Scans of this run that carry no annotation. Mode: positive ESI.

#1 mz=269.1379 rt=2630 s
54.931 (581), 56.922 (315), 70.951 (209), 88.109 (66), 99.030 (999), 100.053 (933), 110.042 (69), 111.030 (77), 152.968 (84), 158.179 (239), 163.115 (56), 169.185 (89), 199.979 (87), 210.069 (138), 214.265 (138), 218.079 (53), 228.131 (175), 252.261 (149)

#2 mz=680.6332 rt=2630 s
135.045 (55), 147.029 (34), 149.180 (48), 203.110 (34), 312.302 (999), 369.380 (130), 472.883 (51), 495.244 (165), 514.944 (88), 529.747 (37), 551.362 (342), 551.811 (33), 556.776 (66), 557.149 (30), 607.404 (400), 662.417 (143), 662.831 (46), 663.540 (236)

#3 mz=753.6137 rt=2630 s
86.010 (57), 125.009 (20), 184.016 (999), 185.055 (314), 186.125 (112), 570.574 (92)

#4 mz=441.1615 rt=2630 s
56.997 (49), 95.029 (86), 99.025 (999), 110.988 (47), 123.038 (37), 149.073 (57), 153.049 (55), 159.050 (95), 181.061 (66), 189.108 (36), 199.148 (33), 351.967 (165), 352.302 (117), 356.919 (130), 357.440 (33), 370.993 (106), 381.312 (97), 385.228 (34)

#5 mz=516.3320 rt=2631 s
56.967 (69), 85.020 (373), 89.021 (55), 112.871 (54), 119.050 (999), 126.988 (244), 135.054 (160), 175.152 (52), 327.025 (118), 327.377 (216), 335.845 (92), 354.896 (54), 355.301 (341), 411.980 (61), 415.263 (86), 460.179 (102), 487.110 (55), 499.185 (54)

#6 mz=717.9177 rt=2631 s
184.135 (557), 358.828 (329), 386.710 (586), 400.871 (219), 401.719 (261), 428.722 (999), 442.500 (192), 443.785 (396), 468.831 (201), 470.808 (601), 485.926 (206), 512.980 (726), 517.006 (222), 523.822 (451), 544.862 (314), 565.867 (282), 580.865 (514), 608.039 (405)

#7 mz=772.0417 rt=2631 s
167.068 (182), 184.064 (377), 221.030 (792), 224.991 (621), 226.982 (131), 239.070 (999), 295.124 (313), 298.942 (350), 299.303 (208), 313.070 (192), 369.062 (402), 380.776 (143), 422.761 (158), 464.797 (123), 506.859 (279), 538.976 (141), 601.980 (132), 712.085 (128)

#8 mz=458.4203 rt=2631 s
88.060 (333), 89.111 (89), 109.005 (122), 121.119 (92), 127.086 (999), 152.921 (98), 165.047 (98), 180.865 (104), 181.226 (207), 185.160 (174), 199.030 (82), 203.200 (416), 307.908 (109), 308.298 (767), 315.336 (105), 358.669 (129), 402.961 (89), 458.419 (250)

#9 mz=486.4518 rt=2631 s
80.982 (401), 88.025 (735), 100.964 (434), 202.082 (423), 215.836 (303), 233.109 (345), 285.055 (310), 336.270 (377), 358.742 (933), 359.743 (288), 372.336 (276), 374.735 (797), 375.172 (311), 385.078 (529), 401.851 (729), 402.653 (999), 432.668 (307), 456.297 (335)

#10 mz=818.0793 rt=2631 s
184.040 (999), 185.098 (189), 186.115 (139), 355.128 (76), 356.751 (87), 358.953 (139), 385.012 (164), 426.773 (100), 429.515 (68), 468.807 (62), 510.939 (48), 511.436 (75), 552.947 (79), 574.630 (49), 585.041 (53), 712.247 (50), 757.941 (56), 781.769 (61)

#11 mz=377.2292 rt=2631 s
56.920 (86), 89.047 (114), 96.994 (96), 105.004 (213), 107.101 (108), 120.034 (83), 128.988 (196), 163.082 (81), 179.117 (91), 185.092 (112), 223.203 (138), 225.207 (73), 239.929 (77), 318.169 (142), 335.100 (435), 336.083 (999), 350.087 (96), 363.204 (83)

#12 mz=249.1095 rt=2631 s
56.961 (999), 58.928 (347), 69.098 (165), 81.089 (345), 95.129 (528), 107.089 (284), 109.148 (352), 121.073 (204), 123.056 (327), 133.140 (444), 147.136 (272), 149.103 (461), 161.035 (827), 162.997 (266), 175.147 (250), 189.150 (165), 193.064 (760), 231.169 (181)

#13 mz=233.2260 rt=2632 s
54.940 (239), 56.977 (619), 58.948 (274), 69.019 (551), 79.085 (223), 81.016 (561), 83.065 (224), 93.034 (549), 95.122 (629), 107.065 (999), 109.145 (345), 135.135 (405), 163.095 (444), 173.160 (203), 177.051 (611), 178.026 (212), 187.001 (229), 215.081 (339)

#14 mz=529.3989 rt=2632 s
85.104 (46), 86.084 (61), 102.116 (314), 103.052 (70), 104.121 (740), 184.006 (999), 511.530 (203)

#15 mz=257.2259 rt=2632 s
57.961 (632), 81.034 (394), 95.001 (469), 96.034 (525), 109.059 (564), 113.929 (483), 121.078 (512), 134.074 (500), 135.064 (786), 147.086 (748), 148.092 (594), 150.143 (433), 161.106 (538), 162.104 (999), 176.209 (906), 202.079 (603), 216.026 (531), 230.161 (519)

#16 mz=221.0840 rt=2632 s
56.969 (52), 68.989 (34), 73.014 (256), 74.997 (88), 81.083 (62), 91.044 (200), 93.017 (115), 121.078 (45), 122.991 (32), 137.172 (33), 139.023 (36), 149.019 (999), 163.040 (48), 166.997 (34), 176.999 (88), 195.097 (36), 205.030 (36), 209.020 (87)

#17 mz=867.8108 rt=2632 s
81.114 (160), 83.111 (141), 95.036 (192), 109.141 (178), 111.040 (176), 565.528 (202), 566.550 (661), 567.538 (703), 568.581 (881), 578.497 (340), 579.469 (584), 580.565 (434), 592.414 (187), 593.552 (999), 594.499 (741), 599.406 (155), 723.383 (158), 782.678 (149)

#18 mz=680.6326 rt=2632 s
80.944 (322), 95.105 (451), 97.077 (319), 109.043 (557), 121.062 (337), 123.143 (552), 264.333 (893), 312.254 (458), 313.336 (999), 369.433 (403), 383.209 (577), 409.343 (402), 496.399 (413), 563.719 (386), 583.508 (370), 629.507 (638), 664.486 (451), 664.939 (456)

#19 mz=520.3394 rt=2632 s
72.999 (27), 73.944 (26), 84.946 (57), 86.032 (42), 88.008 (40), 102.112 (333), 104.117 (487), 149.110 (27), 158.961 (52), 161.144 (54), 184.129 (999), 221.000 (31), 282.067 (29), 299.070 (54), 299.980 (72), 383.231 (44), 502.249 (133), 502.597 (49)

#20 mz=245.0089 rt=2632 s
54.901 (940), 57.027 (303), 81.098 (273), 84.076 (470), 99.086 (739), 105.020 (234), 107.063 (331), 119.095 (667), 133.131 (797), 135.124 (215), 144.935 (486), 147.101 (418), 161.026 (902), 163.036 (999), 171.154 (308), 174.950 (373), 203.088 (224), 217.015 (414)

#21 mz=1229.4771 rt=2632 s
162.143 (176), 358.668 (160), 386.109 (146), 498.731 (220), 513.973 (509), 515.604 (176), 539.729 (331), 540.815 (241), 541.246 (233), 621.945 (514), 622.970 (999), 623.720 (162), 660.542 (195), 667.114 (189), 729.479 (181), 817.965 (195), 859.904 (180), 1102.261 (156)

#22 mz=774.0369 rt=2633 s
183.959 (42), 314.318 (999), 354.791 (38), 382.686 (87), 397.802 (29), 424.836 (115), 439.827 (42), 466.981 (77), 481.793 (75), 508.958 (169), 512.736 (46), 525.071 (28), 540.927 (71), 551.045 (26), 576.900 (78), 589.911 (29), 604.068 (76), 714.060 (77)

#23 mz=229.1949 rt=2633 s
54.961 (79), 69.097 (134), 82.989 (40), 88.078 (57), 95.045 (58), 100.085 (999), 105.038 (35), 107.973 (40), 114.048 (100), 115.134 (78), 119.048 (27), 121.042 (24), 131.130 (26), 133.041 (38), 147.126 (45), 150.994 (48), 159.070 (43), 173.057 (56)

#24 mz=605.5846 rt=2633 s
67.073 (429), 69.006 (508), 71.012 (494), 81.075 (794), 83.079 (643), 85.056 (337), 95.066 (999), 97.096 (716), 109.099 (605), 111.063 (319), 121.124 (359), 123.056 (294), 135.067 (331), 149.119 (249), 265.262 (570), 299.273 (443), 346.379 (381), 570.655 (378)

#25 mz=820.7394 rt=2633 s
81.034 (74), 95.022 (78), 104.110 (42), 108.994 (40), 135.027 (42), 153.110 (36), 184.073 (999), 265.282 (41), 311.292 (47), 431.164 (36), 521.495 (213), 523.539 (126), 547.526 (336), 549.587 (256), 575.526 (210), 577.490 (50), 577.891 (35), 761.763 (45)

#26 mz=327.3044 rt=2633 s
56.966 (229), 70.971 (81), 80.974 (76), 95.088 (186), 99.025 (999), 109.017 (123), 121.055 (66), 133.131 (76), 153.020 (221), 159.061 (73), 170.979 (96), 173.100 (71), 175.012 (159), 229.115 (139), 233.009 (343), 243.121 (123), 250.931 (159), 308.967 (73)

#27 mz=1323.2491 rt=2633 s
219.240 (46), 304.986 (91), 305.301 (40), 369.359 (76), 671.737 (34), 672.596 (137), 673.598 (999), 674.029 (251), 679.639 (101), 765.353 (53), 941.006 (54), 970.267 (27), 1037.408 (178)

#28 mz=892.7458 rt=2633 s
94.964 (102), 97.070 (82), 265.316 (77), 266.258 (99), 339.104 (209), 340.295 (86), 578.698 (101), 579.596 (100), 591.466 (416), 591.882 (83), 592.582 (793), 593.554 (999), 603.402 (89), 604.601 (161), 605.536 (552), 618.562 (113), 619.634 (103), 845.784 (102)

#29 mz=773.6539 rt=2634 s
86.060 (64), 184.135 (999), 185.158 (57), 382.748 (98), 398.685 (76), 424.885 (142), 439.714 (61), 440.116 (43), 466.905 (211), 481.580 (41), 481.951 (44), 508.912 (260), 512.912 (204), 540.931 (177), 577.010 (132), 590.024 (61), 603.965 (143), 714.015 (139)

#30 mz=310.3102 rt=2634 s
57.026 (172), 58.981 (609), 59.963 (112), 68.999 (151), 71.082 (99), 81.056 (128), 82.997 (144), 97.078 (137), 101.099 (999), 111.021 (131), 120.966 (105), 131.088 (140), 149.159 (198), 228.096 (108), 250.158 (120), 265.171 (100), 275.306 (135), 292.343 (119)

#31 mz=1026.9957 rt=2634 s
81.038 (169), 92.980 (74), 95.081 (98), 109.111 (106), 119.108 (85), 135.145 (87), 147.073 (261), 161.067 (276), 163.028 (116), 165.151 (80), 175.051 (151), 215.269 (99), 229.136 (114), 243.090 (86), 273.196 (96), 369.380 (999), 369.743 (173), 370.184 (88)

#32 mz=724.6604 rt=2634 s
73.985 (999), 88.017 (55), 100.028 (43), 102.099 (38), 118.977 (46), 135.119 (43), 146.961 (49), 216.222 (46), 361.189 (118), 364.199 (86), 442.829 (39), 444.894 (30), 509.378 (32), 517.395 (79), 574.303 (55), 654.895 (40), 665.547 (34), 682.692 (35)

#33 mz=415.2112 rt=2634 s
70.993 (43), 73.086 (76), 74.040 (39), 88.052 (24), 91.029 (71), 119.083 (999), 120.103 (670), 129.025 (24), 132.991 (29), 147.020 (38), 201.959 (65), 206.022 (22), 216.123 (22), 344.889 (44), 345.228 (24), 345.942 (157), 370.292 (31), 381.359 (24)

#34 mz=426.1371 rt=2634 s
56.991 (34), 88.109 (27), 95.035 (24), 101.020 (165), 154.876 (28), 202.128 (26), 228.998 (175), 271.023 (113), 349.197 (58), 354.866 (45), 355.840 (999), 356.907 (28), 357.876 (33), 369.890 (47), 383.271 (35), 383.724 (216), 384.258 (30), 409.211 (25)

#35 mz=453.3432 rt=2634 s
95.046 (116), 100.051 (79), 113.013 (79), 123.148 (122), 163.805 (82), 181.871 (74), 209.089 (405), 210.101 (197), 226.931 (74), 326.020 (97), 336.286 (216), 340.133 (98), 342.838 (75), 368.986 (98), 408.022 (86), 417.800 (75), 435.316 (999), 444.525 (89)

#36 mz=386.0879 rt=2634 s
73.042 (94), 74.015 (147), 91.065 (109), 148.984 (130), 167.037 (94), 219.083 (160), 221.044 (142), 222.057 (265), 225.065 (576), 226.051 (582), 227.981 (111), 239.029 (163), 240.060 (287), 244.985 (257), 296.049 (110), 299.155 (98), 299.960 (105), 357.798 (999)

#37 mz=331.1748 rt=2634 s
72.923 (48), 81.062 (52), 83.103 (51), 91.099 (102), 91.967 (48), 95.089 (111), 99.021 (999), 101.058 (79), 111.124 (38), 117.155 (64), 121.056 (48), 123.158 (66), 149.068 (38), 176.876 (64), 228.982 (120), 257.132 (56), 271.126 (91), 313.196 (111)

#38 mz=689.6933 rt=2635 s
94.954 (55), 102.094 (123), 184.089 (999), 191.105 (66), 321.336 (73), 369.433 (314), 370.407 (52), 371.716 (54), 373.336 (53), 460.871 (55), 468.776 (58), 480.125 (52), 484.042 (61), 510.836 (95), 526.663 (58), 548.062 (88), 552.984 (133), 654.404 (69)

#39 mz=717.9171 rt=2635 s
357.671 (350), 384.712 (396), 385.803 (942), 399.827 (227), 427.021 (220), 427.829 (999), 442.821 (342), 468.786 (240), 469.857 (663), 484.959 (451), 512.015 (911), 515.793 (480), 522.891 (304), 543.951 (417), 565.788 (310), 579.996 (773), 592.976 (347), 607.025 (557)

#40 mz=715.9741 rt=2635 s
358.747 (284), 386.812 (605), 428.841 (548), 443.817 (369), 469.876 (172), 470.884 (694), 485.850 (264), 495.867 (183), 497.811 (172), 512.909 (999), 516.795 (240), 523.830 (284), 544.950 (314), 565.900 (243), 566.882 (186), 581.004 (588), 593.960 (242), 607.975 (433)

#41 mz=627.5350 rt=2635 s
66.996 (374), 69.014 (188), 70.948 (196), 79.017 (221), 83.081 (266), 91.056 (210), 97.049 (319), 107.065 (193), 109.036 (365), 119.104 (197), 121.084 (318), 123.045 (189), 135.035 (246), 149.126 (177), 221.153 (201), 226.932 (251), 239.182 (194), 341.343 (999)

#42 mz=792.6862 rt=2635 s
88.047 (176), 95.068 (21), 142.047 (999), 184.051 (507), 264.156 (56), 314.146 (24), 315.070 (38), 315.390 (47), 396.482 (77), 414.247 (24), 493.331 (20), 495.440 (30), 521.564 (51), 547.463 (27), 549.555 (46), 651.551 (47), 774.496 (22), 774.999 (318)

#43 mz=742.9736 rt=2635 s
184.134 (186), 383.746 (110), 411.962 (237), 453.829 (403), 454.205 (170), 467.909 (139), 468.528 (174), 468.905 (265), 495.779 (455), 509.902 (222), 510.399 (118), 510.880 (481), 525.220 (105), 537.928 (999), 577.983 (144), 618.951 (110), 619.658 (617), 620.061 (296)

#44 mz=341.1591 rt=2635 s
54.963 (153), 56.925 (147), 69.009 (51), 71.025 (63), 73.019 (791), 74.924 (26), 80.998 (76), 82.970 (43), 85.047 (41), 91.018 (643), 93.069 (31), 96.909 (39), 99.024 (999), 173.108 (48), 269.088 (27), 281.153 (36), 299.033 (37), 325.007 (309)

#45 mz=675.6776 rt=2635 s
135.158 (93), 147.076 (91), 161.034 (164), 175.213 (85), 305.264 (494), 306.278 (396), 354.854 (157), 369.341 (999), 382.705 (293), 383.082 (90), 398.718 (120), 424.829 (308), 466.731 (205), 467.061 (172), 481.769 (163), 508.961 (274), 523.920 (264), 550.949 (448)

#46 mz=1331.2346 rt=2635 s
136.937 (178), 169.050 (179), 304.292 (107), 369.425 (114), 387.192 (94), 519.270 (108), 534.918 (128), 592.513 (226), 672.769 (106), 673.620 (831), 674.020 (154), 674.571 (999), 674.968 (515), 680.397 (200), 681.516 (251), 681.843 (664), 682.241 (139), 783.470 (112)

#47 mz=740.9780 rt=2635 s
160.835 (280), 184.111 (984), 185.122 (319), 409.399 (402), 424.979 (341), 450.740 (210), 451.742 (311), 466.811 (313), 493.773 (464), 495.528 (285), 508.593 (457), 508.979 (513), 522.782 (214), 523.706 (273), 535.864 (999), 562.849 (195), 576.037 (227), 617.893 (540)

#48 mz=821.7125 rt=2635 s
81.024 (123), 95.027 (158), 123.051 (212), 163.970 (336), 183.983 (999), 219.233 (154), 312.208 (310), 522.460 (304), 523.487 (163), 539.995 (148), 548.572 (218), 550.528 (393), 575.471 (189), 576.458 (162), 638.543 (236), 679.680 (154), 680.779 (943), 762.651 (210)

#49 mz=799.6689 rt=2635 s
86.100 (31), 88.113 (128), 142.079 (555), 184.056 (999), 185.141 (24)

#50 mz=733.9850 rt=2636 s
74.042 (592), 75.021 (283), 184.095 (820), 370.778 (263), 399.918 (272), 438.664 (276), 442.159 (297), 483.806 (561), 484.727 (276), 495.664 (424), 510.824 (778), 538.915 (245), 543.020 (669), 564.117 (419), 605.957 (999), 613.484 (323), 638.062 (263), 716.767 (382)

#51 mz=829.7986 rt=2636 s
124.969 (145), 134.944 (79), 184.091 (507), 225.245 (123), 299.100 (116), 355.136 (197), 523.508 (140), 524.631 (229), 525.342 (257), 551.595 (96), 552.460 (69), 570.496 (101), 571.157 (80), 571.580 (550), 571.969 (137), 572.553 (999), 648.550 (310), 651.607 (96)

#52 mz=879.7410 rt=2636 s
81.019 (102), 95.084 (120), 97.086 (109), 109.057 (91), 184.074 (157), 265.140 (68), 577.568 (191), 578.633 (535), 579.544 (999), 580.657 (709), 581.582 (86), 597.387 (83), 599.407 (72), 601.476 (75), 604.661 (246), 605.557 (545), 606.548 (331), 623.544 (78)

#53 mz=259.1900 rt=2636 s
56.939 (320), 69.022 (301), 81.013 (298), 91.029 (194), 93.059 (208), 95.104 (376), 105.086 (546), 109.057 (281), 111.118 (245), 119.069 (478), 121.075 (360), 123.013 (419), 133.039 (856), 135.132 (240), 147.023 (999), 161.144 (486), 175.030 (455), 217.038 (381)

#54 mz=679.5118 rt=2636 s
102.046 (87), 135.049 (95), 183.858 (84), 209.142 (239), 210.147 (163), 311.284 (395), 326.198 (177), 370.207 (76), 436.214 (140), 452.286 (75), 472.029 (87), 511.291 (230), 552.599 (101), 567.169 (104), 605.751 (87), 643.567 (141), 661.542 (999), 662.083 (79)

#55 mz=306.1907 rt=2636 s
54.962 (166), 57.006 (92), 69.049 (74), 74.036 (63), 88.055 (406), 89.092 (149), 95.103 (68), 99.084 (999), 109.147 (52), 110.994 (76), 113.062 (86), 120.124 (54), 125.037 (51), 133.027 (59), 164.028 (83), 169.080 (90), 192.972 (59), 288.222 (84)

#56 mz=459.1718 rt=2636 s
72.945 (237), 90.993 (257), 119.011 (174), 149.024 (808), 150.050 (462), 158.989 (595), 167.059 (579), 168.011 (295), 221.150 (399), 222.074 (474), 225.095 (999), 226.001 (882), 239.119 (599), 240.044 (720), 295.916 (194), 298.986 (528), 299.978 (774), 383.176 (398)

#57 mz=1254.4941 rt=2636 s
161.025 (120), 356.862 (301), 357.814 (161), 384.795 (160), 400.957 (124), 441.434 (148), 455.828 (166), 469.849 (119), 470.787 (170), 496.687 (186), 497.777 (151), 512.900 (127), 539.061 (473), 539.741 (370), 619.796 (170), 620.809 (999), 621.861 (640), 622.317 (188)

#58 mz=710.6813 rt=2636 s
68.997 (488), 83.052 (784), 97.040 (510), 111.087 (494), 123.123 (658), 202.055 (581), 367.287 (474), 379.021 (459), 381.089 (502), 408.893 (445), 426.782 (451), 437.352 (671), 505.782 (534), 526.425 (684), 569.413 (999), 591.484 (751), 626.850 (515), 708.673 (531)

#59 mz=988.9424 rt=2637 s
90.057 (387), 142.172 (267), 147.014 (275), 327.148 (242), 338.295 (999), 341.067 (185), 354.761 (176), 369.300 (481), 369.812 (422), 396.190 (169), 512.868 (160), 617.903 (305), 773.619 (245), 775.748 (218), 780.941 (200), 833.326 (176), 887.228 (194), 953.673 (641)

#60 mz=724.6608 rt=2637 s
73.982 (999), 75.040 (76), 86.116 (81), 123.090 (116), 216.110 (87), 362.242 (68), 366.999 (65), 375.916 (69), 382.378 (63), 500.197 (80), 517.746 (104), 533.361 (64), 542.504 (831), 568.571 (65), 574.686 (62), 575.410 (78), 666.526 (483), 707.736 (111)

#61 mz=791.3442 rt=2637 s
86.044 (53), 94.913 (31), 121.071 (51), 142.004 (619), 184.010 (999), 185.150 (43), 314.241 (255), 315.383 (476), 368.279 (33), 410.010 (30), 414.449 (37), 443.288 (39), 522.599 (39), 588.328 (27), 651.484 (66), 774.728 (69), 775.218 (106), 775.559 (53)

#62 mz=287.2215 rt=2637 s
57.031 (322), 69.056 (753), 80.961 (591), 82.903 (334), 93.058 (336), 95.125 (736), 99.060 (999), 105.088 (380), 109.039 (834), 111.050 (384), 119.150 (306), 121.053 (507), 133.008 (509), 135.110 (890), 147.162 (735), 149.049 (443), 161.066 (803), 175.138 (808)

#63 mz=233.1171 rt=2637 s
54.951 (251), 56.995 (999), 58.977 (236), 81.035 (251), 83.055 (240), 93.088 (329), 95.133 (438), 107.047 (561), 109.060 (333), 121.159 (557), 123.135 (206), 135.067 (562), 148.988 (436), 177.086 (327), 187.188 (187), 191.032 (216), 205.124 (348), 215.087 (389)

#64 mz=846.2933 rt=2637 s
95.018 (172), 148.926 (155), 184.006 (150), 221.084 (599), 225.035 (435), 239.064 (999), 286.287 (297), 294.904 (173), 299.041 (238), 356.715 (631), 384.836 (144), 547.495 (245), 549.442 (249), 549.779 (175), 573.320 (199), 575.639 (216), 601.654 (219), 648.203 (149)

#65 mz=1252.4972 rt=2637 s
119.032 (176), 146.989 (291), 409.804 (165), 411.961 (293), 452.650 (212), 453.875 (301), 509.569 (254), 510.743 (170), 511.105 (184), 512.731 (210), 537.933 (437), 553.895 (157), 569.866 (198), 577.660 (181), 618.685 (166), 619.017 (271), 619.935 (999), 620.798 (331)

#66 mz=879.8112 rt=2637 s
81.005 (46), 95.057 (102), 109.105 (65), 121.060 (50), 184.121 (189), 265.304 (86), 575.595 (59), 577.582 (221), 578.603 (467), 579.545 (632), 580.583 (669), 597.477 (46), 601.494 (75), 604.499 (232), 605.594 (418), 606.611 (295), 623.454 (49), 879.816 (999)

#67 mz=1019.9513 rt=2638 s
81.068 (183), 94.998 (158), 109.141 (186), 121.115 (97), 132.995 (83), 135.158 (178), 147.004 (305), 161.160 (237), 163.115 (99), 215.243 (68), 233.210 (131), 243.296 (141), 251.099 (67), 257.170 (111), 369.366 (999), 370.300 (86), 576.387 (86), 1002.005 (74)

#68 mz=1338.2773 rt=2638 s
95.132 (63), 145.017 (88), 298.807 (42), 312.169 (48), 312.711 (80), 354.799 (37), 460.337 (141), 505.997 (106), 568.781 (54), 621.492 (135), 663.567 (42), 675.735 (108), 680.616 (999), 745.446 (72), 770.200 (96), 786.304 (49), 803.135 (88), 811.957 (89)

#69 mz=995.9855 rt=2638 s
97.106 (125), 109.004 (114), 183.975 (182), 303.271 (129), 321.375 (270), 338.363 (999), 338.906 (256), 357.836 (267), 369.376 (457), 593.222 (129), 603.302 (120), 618.478 (217), 625.550 (141), 633.486 (125), 678.120 (142), 814.142 (154), 823.625 (122), 852.993 (119)

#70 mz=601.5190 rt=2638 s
67.032 (529), 69.076 (302), 78.944 (192), 81.022 (935), 83.067 (491), 93.043 (224), 95.065 (999), 97.011 (447), 107.094 (272), 109.139 (620), 111.023 (273), 121.128 (530), 123.084 (367), 135.176 (478), 137.099 (196), 149.042 (328), 263.252 (259), 265.179 (416)

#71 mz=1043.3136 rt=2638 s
357.053 (172), 384.851 (359), 399.783 (278), 400.923 (184), 426.839 (858), 441.765 (362), 468.820 (728), 483.805 (208), 509.845 (167), 510.946 (715), 525.880 (653), 526.249 (152), 552.141 (212), 552.981 (999), 556.854 (149), 560.668 (204), 585.038 (350), 699.011 (142)

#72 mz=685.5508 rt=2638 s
72.988 (74), 90.908 (52), 148.938 (37), 167.018 (100), 221.013 (67), 225.121 (92), 227.077 (57), 299.050 (94), 354.964 (183), 356.124 (100), 359.055 (321), 359.986 (173), 429.078 (71), 430.169 (183), 440.436 (38), 553.999 (45), 570.594 (999), 622.125 (46)

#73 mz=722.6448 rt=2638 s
74.069 (999), 97.053 (40), 110.110 (25), 146.917 (109), 179.075 (42), 183.902 (75), 282.982 (30), 325.094 (29), 398.886 (27), 517.914 (25), 540.942 (32), 554.105 (42), 576.549 (45), 598.132 (34), 598.608 (222), 661.119 (34), 661.912 (27), 663.319 (32)

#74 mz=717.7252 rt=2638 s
184.050 (637), 358.974 (171), 386.963 (209), 427.757 (284), 428.733 (480), 470.904 (649), 484.971 (205), 485.503 (183), 485.872 (206), 496.006 (242), 511.931 (255), 512.869 (999), 517.047 (265), 523.932 (313), 545.163 (251), 565.993 (546), 580.916 (728), 608.035 (386)

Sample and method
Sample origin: Homo sapiens
MS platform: Orbitrap Eclipse
Material: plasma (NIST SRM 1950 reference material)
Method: MS/MS in quadrupole linear ion trap
Title: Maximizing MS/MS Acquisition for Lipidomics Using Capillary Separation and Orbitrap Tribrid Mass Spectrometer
